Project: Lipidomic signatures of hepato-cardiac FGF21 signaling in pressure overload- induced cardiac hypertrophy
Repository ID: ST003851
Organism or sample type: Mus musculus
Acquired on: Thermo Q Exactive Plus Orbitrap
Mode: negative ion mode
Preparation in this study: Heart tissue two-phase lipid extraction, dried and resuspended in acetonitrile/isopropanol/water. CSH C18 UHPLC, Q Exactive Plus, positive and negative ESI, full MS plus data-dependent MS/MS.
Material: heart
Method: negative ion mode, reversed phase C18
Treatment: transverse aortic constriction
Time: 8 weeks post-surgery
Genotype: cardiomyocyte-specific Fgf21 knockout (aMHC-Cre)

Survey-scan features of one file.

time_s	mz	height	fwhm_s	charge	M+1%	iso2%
558	198.9035	9.3e4	7	-	-	-
558	770.5723	9.1e4	12	-	-	-
558	204.9886	8.2e4	56	-	-	-
558	166.0862	7.3e4	39	-	-	-
559	203.9402	1.8e5	17	-	-	-
559	212.9102	9.1e4	20	-	-	-
559	417.0173	6.3e4	22	-	-	-
560	227.9066	6.7e4	9	-	-	-
560	551.0337	6.4e4	24	-	-	-
560	160.9726	6.0e4	59	-	-	-
561	868.6087	3.3e5	10	1	52	17
561	342.8557	9.3e4	10	-	-	-
561	437.0235	6.8e4	27	-	-	-
561	226.9943	6.7e4	24	-	-	-
561	771.5752	6.3e4	7	-	-	-
562	162.8873	6.9e4	20	-	-	-
562	172.8886	6.7e4	21	-	-	-
562	359.8462	6.6e4	9	-	-	-
562	158.8919	3.2e5	23	-	-	-
562	202.9388	3.1e5	21	-	-	-
562	834.6032	1.4e5	12	1	57	-
562	180.9724	8.2e4	12	-	-	-
562	176.8866	8.1e4	22	-	-	-
563	233.9303	6.8e4	19	-	-	-
563	695.5044	6.4e4	7	-	-	-
563	726.5457	1.2e5	10	1	46	-
563	175.8877	7.3e4	23	-	-	-
563	234.9292	6.4e4	23	-	-	-
563	230.9312	6.2e4	21	-	-	-
563	423.0078	6.0e4	22	-	-	-
564	164.8879	9.4e4	17	-	-	-
564	897.5990	7.6e4	6	-	-	-
564	341.8578	6.3e4	13	-	-	-
564	1028.5396	6.0e4	5	-	-	-
565	839.6197	1.2e5	23	-	-	-
565	193.9258	9.8e4	25	-	-	-
565	161.8883	7.0e4	15	-	-	-
565	1029.5388	6.5e4	8	1	67	-
565	712.5296	2.3e5	11	1	46	-
565	844.5956	1.1e5	25	-	-	-
565	333.0184	8.1e4	11	-	-	-
565	164.9957	6.9e4	13	-	-	-
565	305.0231	6.4e4	26	-	-	-
565	368.9998	6.0e4	56	-	-	-
567	840.6224	8.2e4	8	-	-	-
567	810.5283	7.2e4	7	-	-	-
567	319.0025	7.0e4	58	-	-	-
567	253.1194	6.5e4	49	-	-	-
568	176.8582	1.6e5	5	-	-	-
568	495.0288	7.7e4	24	-	-	-
568	212.9973	6.7e4	10	-	-	-
568	597.0186	6.0e4	7	-	-	-
569	920.4204	2.9e5	9	1	46	45
569	918.4207	1.9e5	10	1	75	-
570	838.5968	4.1e5	14	-	-	-
570	212.8485	2.5e5	7	-	-	-
570	917.4209	2.0e5	9	-	-	-
570	914.4220	1.5e5	10	1	65	64
570	1486.0860	1.4e5	9	1	72	62
570	859.6176	1.4e5	10	-	-	-
570	445.0121	7.3e4	20	-	-	-
570	267.0097	6.7e4	17	-	-	-
570	541.0507	6.3e4	14	-	-	-
570	399.0103	6.0e4	10	-	-	-
571	725.6421	2.8e5	20	-	-	-
571	582.5303	1.4e5	49	-	-	-
571	537.0184	6.2e4	17	-	-	-
572	176.8580	1.6e5	10	-	-	-
572	629.0251	7.3e4	11	-	-	-
572	445.0318	7.0e4	13	-	-	-
572	219.0044	6.3e4	103	-	-	-
572	381.0200	6.2e4	18	-	-	-
573	839.6003	1.9e5	14	-	-	-
573	747.6170	1.3e5	10	-	-	-
573	627.0286	8.2e4	17	-	-	-
573	1495.1305	8.1e4	7	-	-	-
573	474.2864	7.5e4	38	-	-	-
573	850.4691	1.6e5	9	-	-	-
573	858.4606	1.1e5	9	-	-	-
573	159.9776	8.5e4	31	-	-	-
573	605.0630	6.3e4	15	-	-	-
574	1326.0714	1.4e5	7	-	-	-
574	311.1638	1.3e5	4	-	-	-
574	925.4776	1.2e5	20	-	-	-
574	773.8351	1.1e5	8	-	-	-
574	353.2007	1.1e5	9	-	-	-
574	595.0228	6.5e4	16	-	-	-
574	195.0065	6.2e4	9	-	-	-
576	1494.1274	7.1e4	10	-	-	-
577	877.4769	4.3e5	9	1	25	-
577	955.4310	4.3e5	10	1	27	-
577	922.4758	3.4e5	16	-	-	-
577	171.0188	1.2e5	17	-	-	-
577	1245.7059	1.0e5	8	-	-	-
577	245.0042	9.1e4	73	-	-	-
577	311.1642	8.2e4	4	-	-	-
577	431.0162	8.1e4	31	-	-	-
577	588.4947	6.6e4	6	-	-	-
577	1027.8666	3.9e5	17	1	61	24
577	746.6150	3.7e5	17	-	-	-
577	1327.0755	1.7e5	6	-	-	-
577	726.6452	1.6e5	20	-	-	-
577	550.5210	1.4e5	9	-	-	-
577	775.2519	9.9e4	9	-	-	-
577	701.5841	9.4e4	19	-	-	-
577	327.2333	7.4e4	13	-	-	-
577	593.0430	7.4e4	8	-	-	-
577	463.0227	6.8e4	23	-	-	-
577	725.0445	6.6e4	6	-	-	-
577	617.0258	6.1e4	32	-	-	-
578	729.6161	3.5e5	22	1	56	-
578	842.5329	2.9e5	12	1	46	-
578	326.1882	2.5e5	208	-	-	-
578	650.4464	1.6e5	4	-	-	-
578	586.4977	1.4e5	9	-	-	-
578	728.4021	1.3e5	10	-	-	-
578	1007.8982	6.7e4	13	-	-	-
579	900.4868	1.6e5	7	1	66	-
579	621.0379	7.0e4	5	-	-	-
579	267.0064	6.1e4	20	-	-	-
579	565.0125	6.1e4	10	-	-	-
579	174.8598	3.0e5	20	-	-	-
579	210.8479	2.2e5	7	-	-	-
579	206.8499	2.0e5	11	-	-	-
579	214.8457	1.3e5	7	-	-	-
579	156.9798	1.2e5	156	-	-	-
579	1131.7293	9.2e4	8	1	100	-
579	181.8561	8.3e4	12	-	-	-
579	485.0249	6.2e4	22	-	-	-
580	177.8588	3.8e5	19	-	-	-
580	212.8486	3.3e5	14	-	-	-
580	581.5268	3.2e5	29	-	-	-
580	904.4813	2.8e5	8	1	68	31
580	473.2828	2.3e5	27	-	-	-
580	182.8605	2.2e5	6	-	-	-
580	158.8917	2.1e5	9	-	-	-
580	182.8555	2.0e5	6	-	-	-
580	211.8492	1.5e5	20	-	-	-
580	180.8549	1.4e5	10	-	-	-
580	214.8507	1.3e5	8	-	-	-
580	179.8559	1.2e5	20	-	-	-
580	982.4366	1.1e5	4	-	-	-
580	584.5264	8.6e4	8	-	-	-
580	978.4406	7.9e4	4	-	-	-
580	1143.8505	7.2e4	17	-	-	-
580	1085.7223	6.6e4	5	-	-	-
580	981.4386	6.3e4	4	-	-	-
580	980.4367	6.3e4	4	-	-	-
580	641.0449	6.1e4	49	-	-	-
581	178.8577	3.3e5	8	-	-	-
581	179.8590	2.2e5	9	-	-	-
581	176.8583	1.9e5	6	-	-	-
581	209.8490	1.8e5	19	-	-	-
581	208.8483	1.1e5	7	-	-	-
581	1246.7092	7.7e4	5	-	-	-
581	709.6473	7.6e4	22	-	-	-
581	211.8462	6.5e4	17	-	-	-
581	391.2266	6.0e4	32	-	-	-
582	279.1716	9.6e4	63	-	-	-
582	184.8576	7.3e4	20	-	-	-
582	176.0706	6.5e4	106	-	-	-
582	559.0413	6.5e4	29	-	-	-
582	547.0218	6.1e4	42	-	-	-
583	953.4851	1.6e5	8	1	56	-
583	161.9124	1.0e5	45	-	-	-
583	952.4866	7.5e4	7	-	-	-
583	159.0552	7.1e4	158	-	-	-
583	307.0024	6.3e4	60	-	-	-
584	172.0968	3.8e5	53	-	-	-
584	628.5527	1.1e5	8	1	53	-
584	212.9972	7.9e4	11	-	-	-
584	455.0144	6.8e4	156	-	-	-
585	1142.8473	1.5e5	44	-	-	-
588	1235.8006	1.1e5	8	-	-	-
591	1236.8039	6.2e4	8	-	-	-
591	337.8562	6.0e4	37	-	-	-
591	228.9053	6.0e4	37	-	-	-
593	789.5664	6.3e4	13	-	-	-
593	216.8532	1.5e5	35	-	-	-
594	243.9058	1.8e5	38	-	-	-
594	183.9162	1.7e5	20	-	-	-
594	359.8462	9.6e4	21	-	-	-
594	226.9087	7.8e4	19	-	-	-
595	792.6042	1.4e5	19	-	-	-
595	171.8843	1.2e5	18	-	-	-
595	855.5964	1.1e5	29	-	-	-
595	349.8172	8.1e4	20	-	-	-
595	274.8961	7.2e4	33	-	-	-
595	197.8558	6.7e4	33	-	-	-
596	674.5139	4.0e5	10	1	42	-
596	247.8923	6.8e4	16	-	-	-
596	376.8364	6.6e4	22	-	-	-
597	202.8564	9.9e4	40	-	-	-
597	804.5774	8.5e4	25	-	-	-
597	182.9184	6.5e4	21	-	-	-
598	198.9035	3.7e5	19	-	-	-
598	217.8777	1.9e5	19	-	-	-
598	219.8748	7.3e4	32	-	-	-
598	240.9112	7.3e4	40	-	-	-
598	215.8454	6.7e4	38	-	-	-
